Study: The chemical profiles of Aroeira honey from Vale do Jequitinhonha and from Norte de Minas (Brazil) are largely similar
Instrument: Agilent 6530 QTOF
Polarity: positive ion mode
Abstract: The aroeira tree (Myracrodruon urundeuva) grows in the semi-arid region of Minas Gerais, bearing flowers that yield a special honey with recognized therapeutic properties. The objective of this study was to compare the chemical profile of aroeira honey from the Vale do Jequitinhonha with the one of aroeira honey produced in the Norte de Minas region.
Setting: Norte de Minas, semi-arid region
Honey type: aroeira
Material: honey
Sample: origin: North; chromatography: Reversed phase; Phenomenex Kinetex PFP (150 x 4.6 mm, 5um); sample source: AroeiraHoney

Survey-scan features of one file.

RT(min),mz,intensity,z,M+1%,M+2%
8.40,109.066,1.4e3,-,-,-
8.40,173.107,1.2e3,-,-,-
8.40,232.133,3.9e3,-,-,-
8.40,304.134,2.1e3,-,-,-
8.40,149.059,1.8e3,-,-,-
8.40,348.144,9.8e2,-,-,-
8.41,289.090,1.3e3,-,-,-
8.41,327.134,1.2e3,-,-,-
8.42,110.071,1.7e3,-,-,-
8.42,389.136,1.4e3,-,-,-
8.42,113.060,9.9e2,-,-,-
8.43,355.187,2.4e3,-,-,-
8.43,463.172,1.3e3,-,-,-
8.43,120.954,1.0e3,-,-,-
8.44,390.178,1.0e3,-,-,-
8.45,123.117,1.2e3,-,-,-
8.45,307.159,1.2e3,-,-,-
8.45,365.107,1.1e3,-,-,-
8.45,375.156,1.0e3,-,-,-
8.45,199.087,9.7e2,-,-,-
8.45,279.135,2.5e3,-,-,-
8.45,283.174,2.1e3,-,-,-
8.45,261.130,1.6e3,-,-,-
8.45,400.148,1.4e3,-,-,-
8.45,217.100,1.2e3,-,-,-
8.45,347.124,1.1e3,-,-,-
8.46,152.980,1.3e3,-,-,-
8.46,201.122,1.1e3,-,-,-
8.47,499.142,2.4e3,-,-,-
8.49,279.157,1.8e3,-,-,-
8.49,153.138,1.2e3,-,-,-
8.50,121.029,2.3e3,-,-,-
8.50,137.060,2.2e3,-,-,-
8.50,297.240,2.1e3,-,-,-
8.50,507.269,1.4e3,-,-,-
8.50,107.084,1.2e3,-,-,-
8.50,166.960,1.1e3,-,-,-
8.50,152.904,1.1e3,-,-,-
8.50,116.070,2.2e3,-,-,-
8.50,111.044,1.7e3,-,-,-
8.50,127.075,1.6e3,-,-,-
8.50,315.156,1.5e3,-,-,-
8.52,943.994,1.5e3,-,-,-
8.53,161.060,1.9e3,-,-,-
8.53,287.110,1.6e3,-,-,-
8.53,337.139,1.2e3,-,-,-
8.53,273.183,1.2e3,-,-,-
8.53,318.117,1.2e3,-,-,-
8.53,347.088,1.1e3,-,-,-
8.54,324.146,2.2e3,-,-,-
8.54,136.075,1.2e3,-,-,-
8.55,325.120,3.4e3,1,21,-
8.55,171.056,1.7e3,-,-,-
8.55,136.113,1.3e3,-,-,-
8.55,241.094,1.2e3,-,-,-
8.55,151.076,9.8e2,-,-,-
8.56,331.129,3.7e3,1,23,-
8.56,167.033,1.1e3,-,-,-
8.56,210.111,1.1e3,-,-,-
8.56,154.976,1.0e3,-,-,-
8.56,169.076,2.1e3,-,-,-
8.57,126.950,1.0e3,-,-,-
8.58,128.051,1.3e3,-,-,-
8.58,342.153,1.1e3,-,-,-
8.58,252.122,1.0e3,-,-,-
8.59,479.168,1.5e3,-,-,-
8.59,365.104,1.2e3,-,-,-
8.59,407.240,1.1e3,-,-,-
8.59,293.099,1.1e3,-,-,-
8.60,538.155,1.2e3,-,-,-
8.61,551.230,2.6e3,-,-,-
8.61,161.106,2.3e3,-,-,-
8.61,294.993,2.0e3,-,-,-
8.61,127.053,1.7e3,-,-,-
8.61,617.207,1.2e3,-,-,-
8.61,360.113,1.1e3,-,-,-
8.61,535.239,9.6e2,-,-,-
8.61,190.123,4.5e3,-,-,-
8.61,447.135,4.2e3,1,28,-
8.61,116.057,3.0e3,-,-,-
8.61,469.117,1.8e3,-,-,-
8.61,341.020,1.4e3,-,-,-
8.61,376.099,1.3e3,-,-,-
8.61,399.130,1.0e3,-,-,-
8.61,571.285,9.9e2,-,-,-
8.62,425.140,2.5e3,-,-,-
8.62,372.170,1.3e3,-,-,-
8.62,250.062,1.0e3,-,-,-
8.62,431.155,1.0e3,-,-,-
8.63,284.186,3.6e3,-,-,-
8.63,375.156,2.3e3,-,-,-
8.63,465.188,1.8e3,-,-,-
8.63,301.003,1.3e3,-,-,-
8.63,429.169,1.3e3,-,-,-
8.64,157.076,1.4e3,-,-,-
8.65,275.144,1.7e3,-,-,-
8.65,103.054,1.7e3,-,-,-
8.65,228.099,9.8e2,-,-,-
8.66,353.120,4.0e3,-,-,-
8.66,112.956,1.9e3,-,-,-
8.66,225.110,1.6e3,-,-,-
8.66,265.027,1.4e3,-,-,-
8.67,275.050,2.7e3,-,-,-
8.67,149.059,1.6e3,-,-,-
8.67,406.136,1.2e3,-,-,-
8.67,128.144,1.1e3,-,-,-
8.67,347.082,1.1e3,-,-,-
8.67,134.943,9.8e2,-,-,-
8.67,110.073,1.5e3,-,-,-
8.68,121.030,2.2e3,-,-,-
8.68,280.146,1.9e3,-,-,-
8.68,431.182,1.5e3,-,-,-
8.68,216.979,1.2e3,-,-,-
8.68,329.114,1.1e3,-,-,-
8.68,104.107,1.0e3,-,-,-
8.69,123.119,1.1e3,-,-,-
8.69,170.996,1.1e3,-,-,-
8.69,169.121,1.0e3,-,-,-
8.70,405.165,3.7e3,1,31,-
8.70,267.120,1.6e3,-,-,-
8.70,129.102,1.5e3,-,-,-
8.70,455.149,1.5e3,-,-,-
8.70,167.036,1.1e3,-,-,-
8.70,167.073,9.7e2,-,-,-
8.71,287.105,2.5e3,-,-,-
8.71,138.965,1.1e3,-,-,-
8.71,162.057,1.1e3,-,-,-
8.72,240.942,2.6e3,-,-,-
8.72,261.130,1.3e3,-,-,-
8.72,158.996,1.0e3,-,-,-
8.72,256.107,3.2e3,-,-,-
8.72,320.187,9.9e2,-,-,-
8.73,256.110,3.2e3,-,-,-
8.73,279.160,1.3e3,-,-,-
8.73,158.153,1.1e3,-,-,-
8.74,315.160,1.2e3,-,-,-
8.75,128.951,3.3e3,-,-,-
8.75,158.060,1.5e3,-,-,-
8.75,144.102,1.2e3,-,-,-
8.75,429.241,9.7e2,-,-,-
8.77,211.086,2.4e3,-,-,-
8.77,349.140,2.1e3,-,-,-
8.77,271.109,1.7e3,-,-,-
8.77,140.957,1.4e3,-,-,-
8.77,152.981,1.3e3,-,-,-
8.78,121.029,2.3e3,-,-,-
8.78,126.948,1.1e3,-,-,-
8.79,108.080,1.4e3,-,-,-
8.80,155.154,3.6e3,-,-,-
8.80,317.114,2.9e3,-,-,-
8.80,499.144,2.3e3,-,-,-
8.81,376.101,1.6e3,-,-,-
8.81,355.071,1.1e3,-,-,-
8.81,273.184,1.1e3,-,-,-
8.82,266.130,3.7e3,1,21,-
8.82,179.070,1.1e3,-,-,-
8.82,162.111,1.0e3,-,-,-
8.82,166.959,9.8e2,-,-,-
8.83,123.117,1.8e3,-,-,-
8.83,151.112,1.7e3,-,-,-
8.83,303.148,9.7e2,-,-,-
8.84,209.115,3.1e3,-,-,-
8.84,169.122,2.2e3,-,-,-
8.84,376.197,1.4e3,-,-,-
8.84,194.118,1.1e3,-,-,-
8.84,422.228,1.0e3,-,-,-
8.84,267.062,9.8e2,-,-,-
8.85,372.171,3.8e3,-,-,-
8.85,243.093,2.5e3,-,-,-
8.85,279.067,2.1e3,-,-,-
8.85,305.071,1.2e3,-,-,-
8.85,211.146,1.1e3,-,-,-
8.86,349.097,1.4e3,-,-,-
8.86,483.199,1.3e3,-,-,-
8.86,189.037,1.3e3,-,-,-
8.86,365.133,1.2e3,-,-,-
8.86,245.100,1.1e3,-,-,-
8.87,360.107,1.5e3,-,-,-
8.87,407.140,1.4e3,-,-,-
8.87,345.043,1.3e3,-,-,-
8.87,289.003,1.1e3,-,-,-
8.87,431.182,1.0e3,-,-,-
8.88,136.076,3.3e3,-,-,-
8.88,250.009,3.1e3,-,-,-
8.88,329.169,2.4e3,-,-,-
8.88,105.037,2.3e3,-,-,-
8.88,315.156,1.7e3,-,-,-
8.88,193.016,1.6e3,-,-,-
8.88,501.047,1.5e3,-,-,-
8.88,256.948,1.2e3,-,-,-
8.88,134.037,1.2e3,-,-,-
8.88,681.224,1.2e3,-,-,-
8.88,565.118,1.2e3,-,-,-
8.88,166.122,1.1e3,-,-,-
8.88,175.007,1.1e3,-,-,-
8.88,324.139,1.0e3,-,-,-
8.88,161.054,9.9e2,-,-,-
8.88,153.137,9.7e2,-,-,-
8.88,425.052,4.3e3,-,-,-
8.88,135.044,4.2e3,-,-,-
